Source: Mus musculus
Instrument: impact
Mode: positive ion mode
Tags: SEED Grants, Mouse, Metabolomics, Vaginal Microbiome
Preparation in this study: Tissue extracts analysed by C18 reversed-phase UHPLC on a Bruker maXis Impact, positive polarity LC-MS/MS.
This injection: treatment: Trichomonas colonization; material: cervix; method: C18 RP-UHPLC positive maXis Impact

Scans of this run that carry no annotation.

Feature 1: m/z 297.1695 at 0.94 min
MZ	136.0635	120.0811	130.0890	137.0663	157.0974	164.0966	103.0580	84.0838	121.0844	171.1179	147.1145
relative abundance	1000	311	145	90	76	74	63	59	57	49	45

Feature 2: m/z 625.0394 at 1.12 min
MZ	622.0292	623.0323	540.0064	477.9893	558.0169	475.9945
relative abundance	1000	175	103	39	37	21

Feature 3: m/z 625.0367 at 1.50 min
MZ	622.0293	623.0322	540.0060	477.9894	558.0164	475.9932
relative abundance	1000	170	102	38	36	20

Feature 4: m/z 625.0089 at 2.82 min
MZ	622.0292	623.0320	540.0066	477.9905	558.0171
relative abundance	1000	174	101	35	34

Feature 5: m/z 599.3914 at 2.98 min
MZ	599.3890	102.0921	216.1251	385.2728	202.1073	298.2025	386.2730	123.1202	129.1048	416.2251	128.1096	84.0811	115.0385	324.2181
relative abundance	1000	508	287	270	162	161	104	98	78	65	57	57	56	45

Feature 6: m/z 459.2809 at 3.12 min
MZ	89.0621	133.0881	456.2701	136.0783	129.1027	271.1167
relative abundance	1000	689	555	537	449	353

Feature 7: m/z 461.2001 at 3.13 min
MZ	461.2009	459.1842	133.0870	110.0719
relative abundance	1000	323	35	21

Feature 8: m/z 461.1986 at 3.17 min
MZ	461.2007	459.1835	86.0987
relative abundance	1000	187	29

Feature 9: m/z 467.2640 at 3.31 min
MZ	467.2632	382.2092	465.2302	383.2202	70.0656
relative abundance	1000	580	206	161	53

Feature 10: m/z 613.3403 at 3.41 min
MZ	613.3422	120.0828	129.1035	110.0740	263.1037	235.1114	207.1148	204.1340	341.1922	407.1544	264.1044	332.1273	131.0837	121.0850
relative abundance	1000	195	93	69	51	49	44	42	36	33	31	31	31	30

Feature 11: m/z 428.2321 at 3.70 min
MZ	428.2322	425.2218	425.7258	89.0618	133.0874	277.1023	251.0784	202.1122	207.0531	177.1140	426.7300
relative abundance	1000	260	120	98	66	62	60	43	40	38	32

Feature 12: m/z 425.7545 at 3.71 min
MZ	89.0585	331.2116	133.0869	177.1150	277.0941
relative abundance	1000	727	604	410	291

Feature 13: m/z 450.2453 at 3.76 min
MZ	450.2461	447.2392	447.7421	448.2334	89.0605	133.0873	177.1162	155.0732	251.0819	144.0785	425.7268	145.0509	196.0850	199.0953
relative abundance	1000	241	122	79	71	62	62	44	38	36	35	31	29	28

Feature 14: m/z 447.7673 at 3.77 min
MZ	177.1137	133.0860	251.0858	144.0802
relative abundance	1000	849	706	609

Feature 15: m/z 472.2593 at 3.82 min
MZ	472.2585	469.2534	469.7518	221.1409	89.0616	403.1966
relative abundance	1000	152	85	63	59	43

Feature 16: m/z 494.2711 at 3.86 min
MZ	494.2731	491.2583	385.0500	89.0618	491.7681	492.2618	177.1131	156.0772	311.0820	155.0727	277.1075	240.1168	492.7645	133.0879
relative abundance	1000	96	71	66	45	45	35	34	33	32	30	30	28	28

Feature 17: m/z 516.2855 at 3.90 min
MZ	516.2839	513.2732	89.0631	133.0893	513.7842	333.0709	385.0559	514.7775	221.1373	202.1120
relative abundance	1000	82	67	64	62	56	56	48	36	34

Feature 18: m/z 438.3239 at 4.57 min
MZ	338.2332	438.3239	298.2037	339.2348	299.2055	195.1398	340.2437
relative abundance	1000	698	536	286	128	125	57

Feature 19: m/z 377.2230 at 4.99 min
MZ	377.2221	375.2037	303.1485	331.2155
relative abundance	1000	181	70	46

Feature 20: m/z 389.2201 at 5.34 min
MZ	389.2205	230.1155	229.1113	387.1358	231.1250	209.0659	105.0727	156.0141
relative abundance	1000	97	84	49	40	39	33	33

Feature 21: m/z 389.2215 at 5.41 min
MZ	389.2214
relative abundance	1000

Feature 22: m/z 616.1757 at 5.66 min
MZ	616.1771	557.1626	558.1703	614.1838	540.0050	555.1653	455.9880	557.0860	393.9708	475.9904	558.0246	477.9924	559.1586	543.1562
relative abundance	1000	287	97	74	42	29	29	21	21	20	17	15	14	13

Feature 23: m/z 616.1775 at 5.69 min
MZ	616.1772	557.1646	558.1669	614.1822	540.0078	559.1665	555.1685	558.0164	393.9734	477.9936	498.1542	556.1695	475.9951	558.0947
relative abundance	1000	323	120	82	38	29	25	18	15	14	11	10	9	8

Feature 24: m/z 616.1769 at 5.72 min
MZ	616.1776	557.1639	558.1669	614.1818	555.1671	559.1699	556.1689	540.0054	498.1523	543.1511	558.0198
relative abundance	1000	268	113	67	23	16	10	9	8	6	5

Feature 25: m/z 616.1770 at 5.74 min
MZ	616.1775	557.1647	558.1672	614.1817	555.1694	559.1687	498.1494	556.1726	540.0067	543.1475
relative abundance	1000	329	125	63	26	24	15	9	9	7

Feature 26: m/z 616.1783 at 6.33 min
MZ	616.1773	557.1615	540.0048	558.0216	558.1627	614.1695	413.9791	455.9887	477.9880	415.9716	437.2030	559.1725	289.9420	331.9567
relative abundance	1000	235	165	121	121	67	67	62	60	55	49	46	36	35

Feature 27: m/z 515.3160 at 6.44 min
MZ	459.2501	104.1084	313.2750	146.9834	460.2509	86.0978	478.3316	184.0748	515.3128	314.2794	415.2227	478.2597	485.7759
relative abundance	1000	412	215	178	137	50	44	38	33	28	25	22	22

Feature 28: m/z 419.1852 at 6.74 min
MZ	419.1851	321.1460	146.9825	359.1889	285.1104	221.0549	341.1760	351.1830	184.0741
relative abundance	1000	196	116	86	77	63	62	59	53

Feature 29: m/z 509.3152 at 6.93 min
MZ	509.3161	507.3020	339.2909	184.0772	469.2703	125.0000	506.2912
relative abundance	1000	137	50	40	26	26	25

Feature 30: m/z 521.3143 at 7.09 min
MZ	184.0750	104.1083	125.0013	341.3069	506.3626	86.0979	185.0784	258.1125
relative abundance	1000	264	56	51	43	43	40	35

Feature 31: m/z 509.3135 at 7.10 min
MZ	509.3151	507.3282	367.3210	184.0746
relative abundance	1000	474	112	34

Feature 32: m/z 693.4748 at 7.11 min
MZ	693.4755	184.0740
relative abundance	1000	149

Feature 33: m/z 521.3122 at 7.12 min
MZ	184.0750	104.1085	341.3064	125.0011	86.0975	506.3611	185.0782	258.1118	521.3143
relative abundance	1000	231	64	53	47	47	40	37	32

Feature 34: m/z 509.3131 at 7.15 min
MZ	509.3146	507.3307	449.2393	167.9824	367.3187	309.2841	133.0876
relative abundance	1000	256	89	54	45	36	32

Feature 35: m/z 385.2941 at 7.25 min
MZ	385.2932	129.0716	131.0857
relative abundance	1000	72	40

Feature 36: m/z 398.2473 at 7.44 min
MZ	398.2459	264.2727	396.2308	337.2029	331.2129	339.2265
relative abundance	1000	60	57	56	49	48

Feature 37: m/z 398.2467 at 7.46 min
MZ	398.2469	264.2697	396.2354	86.0992	184.0749	297.2821	337.2088	115.9637
relative abundance	1000	31	29	23	22	22	21	21

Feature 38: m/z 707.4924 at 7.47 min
MZ	707.4916	184.0739	398.2452	185.0791	311.2945
relative abundance	1000	140	29	16	15

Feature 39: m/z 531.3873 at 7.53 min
MZ	531.3872	311.2953	312.2964	102.0921	408.3473
relative abundance	1000	104	24	14	12

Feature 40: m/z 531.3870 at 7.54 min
MZ	531.3871	311.2951	312.2958	102.0937	349.1918	408.3481	313.3026
relative abundance	1000	115	18	11	8	6	5

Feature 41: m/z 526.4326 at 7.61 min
MZ	133.0866	184.0751	89.0593	523.6102	341.3049	177.1166	327.1961
relative abundance	1000	747	696	681	438	300	280

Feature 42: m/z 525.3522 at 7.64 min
MZ	525.3525	522.6029	523.5974	184.0768	341.3081	479.3327	89.0593	327.2089
relative abundance	1000	195	93	88	79	45	42	41

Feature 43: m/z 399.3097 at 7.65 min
MZ	399.3092	311.2983	339.2192	175.0161	115.9680	337.2109	131.0878	254.1566	133.9748
relative abundance	1000	71	34	34	23	21	19	18	17

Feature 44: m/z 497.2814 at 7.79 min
MZ	497.2788	441.2206	442.2215	322.3460	380.2764	264.2682	158.9665	258.0414	362.2549
relative abundance	1000	165	99	97	68	61	56	53	52

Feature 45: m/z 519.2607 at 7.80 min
MZ	519.2625	363.1708	251.0476	307.1109
relative abundance	1000	60	42	33

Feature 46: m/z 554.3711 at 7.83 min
MZ	554.3728	299.1985	340.3240	184.0739	331.2122	447.2927	425.3132
relative abundance	1000	51	48	44	33	31	25

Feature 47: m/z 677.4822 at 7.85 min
MZ	677.4814	184.0747	426.3229	675.4029
relative abundance	1000	128	22	21

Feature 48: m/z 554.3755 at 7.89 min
MZ	554.3736	184.0761	299.1999
relative abundance	1000	45	22

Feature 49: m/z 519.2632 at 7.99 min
MZ	519.2626	184.0748
relative abundance	1000	74

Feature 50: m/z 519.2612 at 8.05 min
MZ	519.2623	184.0753	363.1671	343.1953
relative abundance	1000	46	12	11

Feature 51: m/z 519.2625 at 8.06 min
MZ	519.2620	184.0750	363.1721	343.1973	517.3826	264.2650	419.2453	388.2616
relative abundance	1000	64	24	19	14	13	12	11

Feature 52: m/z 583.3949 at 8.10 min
MZ	583.3940	184.8916	447.2960
relative abundance	1000	18	16

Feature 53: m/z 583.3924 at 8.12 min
MZ	583.3943	226.9530
relative abundance	1000	20

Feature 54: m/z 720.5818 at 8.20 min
MZ	184.0752	361.2761	542.4915	666.4872	576.5055	364.2621	266.2877	279.2705	185.0787	203.1809	583.5078	362.2794	720.5851	86.0973
relative abundance	1000	281	136	83	80	75	47	46	43	41	39	39	39	30

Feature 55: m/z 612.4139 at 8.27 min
MZ	612.4156	255.2290	283.2629	184.0724	284.2684
relative abundance	1000	140	128	48	28

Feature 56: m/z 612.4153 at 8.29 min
MZ	612.4155	283.2656	255.2352	284.2665	256.2378
relative abundance	1000	143	96	30	20

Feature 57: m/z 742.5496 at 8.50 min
MZ	184.0745	601.5195	602.5231	703.4673	683.4989	164.0098	684.5056	146.9829	599.5032	120.9678	537.5279	185.0797	86.0981	603.5317
relative abundance	1000	408	180	155	140	104	96	79	65	63	59	50	46	44

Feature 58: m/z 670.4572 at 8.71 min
MZ	670.4554	311.2965	283.2644	622.0292	311.2634	668.6252	226.9533	184.0781	312.2999
relative abundance	1000	68	61	57	42	38	24	23	23

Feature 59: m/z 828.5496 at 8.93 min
MZ	645.4854	184.0750	828.5501	146.9830	769.4753	646.4870	770.4811	623.5051	647.4965	771.4921	86.0974	649.5137	624.5099	513.2366
relative abundance	1000	888	883	813	732	548	400	203	188	162	147	92	89	70

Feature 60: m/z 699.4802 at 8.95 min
MZ	699.4777	184.0747	337.2758	311.2967	339.2914	226.9553	279.2645	697.4809	696.6548	117.0934	447.2943	135.1187	621.4161	696.4870
relative abundance	1000	511	85	56	47	39	30	29	25	24	23	21	21	20

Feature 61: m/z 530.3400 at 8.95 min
MZ	530.3393	527.3900	528.3232	528.3978	184.8903	329.2411
relative abundance	1000	315	170	148	68	41

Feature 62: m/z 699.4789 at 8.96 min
MZ	699.4780	184.0752	337.2749	311.2959	339.2934	447.2949	364.2597	697.4807	311.2575	226.9492	95.0850	279.2705	331.2074	389.2539
relative abundance	1000	508	93	52	47	28	26	26	21	19	18	18	18	17

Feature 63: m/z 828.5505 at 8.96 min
MZ	828.5497	645.4847	184.0746	769.4781	146.9832	646.4887	770.4808	771.4883	647.4973	623.5022	86.0971	624.5065	649.5150	164.9941
relative abundance	1000	931	924	688	660	430	420	203	197	191	178	84	73	64

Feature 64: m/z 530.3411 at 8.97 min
MZ	530.3397	527.3907	528.3990	528.3184	329.2416	158.9666
relative abundance	1000	616	310	142	54	48

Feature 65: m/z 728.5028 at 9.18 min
MZ	728.5013	184.0754	146.9843	337.2764	339.2884	669.4500	361.2760	585.5214	545.4530	362.2778	523.4706	670.4489	668.4935	586.5304
relative abundance	1000	302	258	160	123	108	103	92	87	74	62	60	41	37

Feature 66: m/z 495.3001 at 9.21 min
MZ	495.3000	226.9536	184.8898	90.9780	158.9642
relative abundance	1000	23	14	11	10

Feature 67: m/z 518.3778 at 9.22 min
MZ	361.1943	417.2565	473.3180	362.1967	305.1315	418.2591	474.3200	249.0676	306.1396	451.3801	363.1997	419.2655
relative abundance	1000	532	265	257	226	162	104	43	32	31	24	20

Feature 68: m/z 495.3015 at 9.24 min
MZ	495.3008	158.9655	226.9540	90.9784	184.8921
relative abundance	1000	19	14	12	10

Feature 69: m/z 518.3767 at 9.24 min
MZ	361.1945	417.2565	473.3190	362.1966	305.1317	418.2612	474.3225	306.1382	451.3750	363.1997	249.0636
relative abundance	1000	509	297	283	224	164	143	57	51	38	29

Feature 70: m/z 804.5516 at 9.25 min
MZ	804.5509	621.4854	184.0746	745.4761	146.9833	622.4900	746.4828	599.5027	623.4951	86.0975	801.5469	313.2773	747.4834	802.0494
relative abundance	1000	987	986	729	685	417	336	202	111	110	100	98	86	85

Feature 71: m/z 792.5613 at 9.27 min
MZ	184.0748	651.5360	652.5386	605.5501	653.5471	606.5571	185.0786	146.9848	790.5375	604.5369	341.3050	164.0096	655.5604	649.5173
relative abundance	1000	414	214	173	111	79	78	69	45	42	40	39	38	37

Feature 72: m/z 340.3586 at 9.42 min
MZ	340.3583	88.0769	338.3417	296.1559
relative abundance	1000	190	79	37

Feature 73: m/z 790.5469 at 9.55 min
MZ	184.0745	787.0410	787.5407	164.0100	790.5375	605.5511	603.5375	649.5159	747.4927	651.5321	786.5473	788.0444	146.9817	185.0782
relative abundance	1000	264	179	146	141	130	130	128	92	90	83	77	77	73

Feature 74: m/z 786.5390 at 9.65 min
MZ	184.0749	786.5411	185.0787	783.5709	649.5162	146.9832	164.0096	647.5021	603.5325	747.4988	784.5748	605.5488	599.4939	650.5179
relative abundance	1000	151	97	76	63	59	51	39	37	34	31	26	26	21

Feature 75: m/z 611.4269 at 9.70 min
MZ	611.4259	282.2799	310.3142	299.3083	327.3401	565.5704	184.0751	255.2280	283.2643	281.2945	608.4554	200.9540	566.5670	311.3123
relative abundance	1000	345	320	227	187	171	137	130	120	106	100	88	70	64

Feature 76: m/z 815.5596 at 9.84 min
MZ	815.5615	184.0748	812.5202	813.5276	208.0009	185.0796	627.5342	226.9523	628.5278	755.5033	780.5424	186.0808	146.9809	756.4977
relative abundance	1000	801	413	217	144	118	100	93	73	56	53	48	45	44

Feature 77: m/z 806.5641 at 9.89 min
MZ	184.0746	146.9832	806.5659	747.4897	623.5021	624.5043	621.4872	804.5523	748.4971	745.4808	601.5155	226.9515	86.0977	780.5497
relative abundance	1000	690	553	405	365	188	176	170	168	157	156	115	114	77

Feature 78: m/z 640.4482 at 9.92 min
MZ	640.4450	283.2629	311.2953	129.9895	309.2805	90.9798	638.5772	226.9514	281.2482
relative abundance	1000	109	80	52	47	45	45	44	44

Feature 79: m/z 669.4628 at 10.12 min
MZ	669.4677	226.9541	311.2968	283.2635	158.9638	622.0305	312.3011	284.2656	667.9335	265.9648	666.4684	90.9779	252.8738
relative abundance	1000	455	323	263	168	106	88	81	66	59	50	44	42

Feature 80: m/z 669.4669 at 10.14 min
MZ	669.4671	226.9533	283.2644	311.2971	158.9638	90.9768	622.0233	265.9638	284.2673
relative abundance	1000	359	327	275	131	92	87	85	41

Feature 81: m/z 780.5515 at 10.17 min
MZ	184.0748	146.9832	780.5513	597.4872	721.4761	575.5057	722.4911	598.4874	226.9518	577.5107	576.5076	164.9924	389.3066	86.0978
relative abundance	1000	833	634	483	434	252	236	233	99	77	75	73	67	64

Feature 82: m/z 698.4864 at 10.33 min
MZ	698.4888	226.9531	158.9673	216.9237	311.2957	90.9778	362.9254	696.7876	682.9409
relative abundance	1000	533	131	85	77	62	60	54	47

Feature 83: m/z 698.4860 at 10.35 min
MZ	698.4869	226.9521	158.9653	362.9274	90.9773	311.2897	255.9311	696.7960
relative abundance	1000	771	250	99	89	86	69	49

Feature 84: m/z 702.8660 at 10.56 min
MZ	226.9536	158.9649	362.9282	430.9181	90.9781	216.9269	265.9630	129.9871	227.9564
relative abundance	1000	163	138	67	63	47	46	44	39

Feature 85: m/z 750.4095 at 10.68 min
MZ	709.3810	711.3821	710.3846	712.3858	226.9538	361.2771	711.3184	216.9214	158.9665	709.3005	709.2614	265.9632	713.3914
relative abundance	1000	481	475	179	118	73	43	37	37	36	30	27	21

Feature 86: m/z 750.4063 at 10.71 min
MZ	709.3809	711.3801	710.3841	712.3831	226.9532	361.2763	216.9218	711.3041	158.9664	693.3541	713.3856	750.4052
relative abundance	1000	479	475	190	72	41	38	33	26	24	24	24

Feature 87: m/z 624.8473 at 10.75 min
MZ	622.0286	623.0323	540.0042	226.9526	477.9893	558.0181	216.9232	475.9901	393.9714
relative abundance	1000	178	105	43	30	27	24	23	22

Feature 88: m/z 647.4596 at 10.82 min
MZ	647.4601	226.9535	441.2963	158.9624	216.9267	347.1778	265.9659	129.9879	442.2988	304.9694	348.1808	90.9771	239.9665	628.7547
relative abundance	1000	159	139	97	89	88	83	77	66	54	52	48	48	42

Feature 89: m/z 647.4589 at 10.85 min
MZ	647.4604	441.2946	347.1768	226.9548	129.9889	147.1163	158.9678	291.1222	265.9660	216.9226	90.9773
relative abundance	1000	179	145	132	87	75	74	50	48	40	39

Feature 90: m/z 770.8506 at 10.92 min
MZ	226.9529	362.9274	158.9646	430.9171	265.9642	294.9375	90.9790	216.9255	731.5008	184.0787	498.9000	129.9908	420.8822	627.5337
relative abundance	1000	189	123	123	119	53	47	43	35	34	32	29	23	23

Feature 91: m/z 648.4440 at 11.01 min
MZ	648.4447	226.9520	265.9631	158.9650	243.9421	216.9215	362.9276	129.9879
relative abundance	1000	152	113	91	75	56	45	40
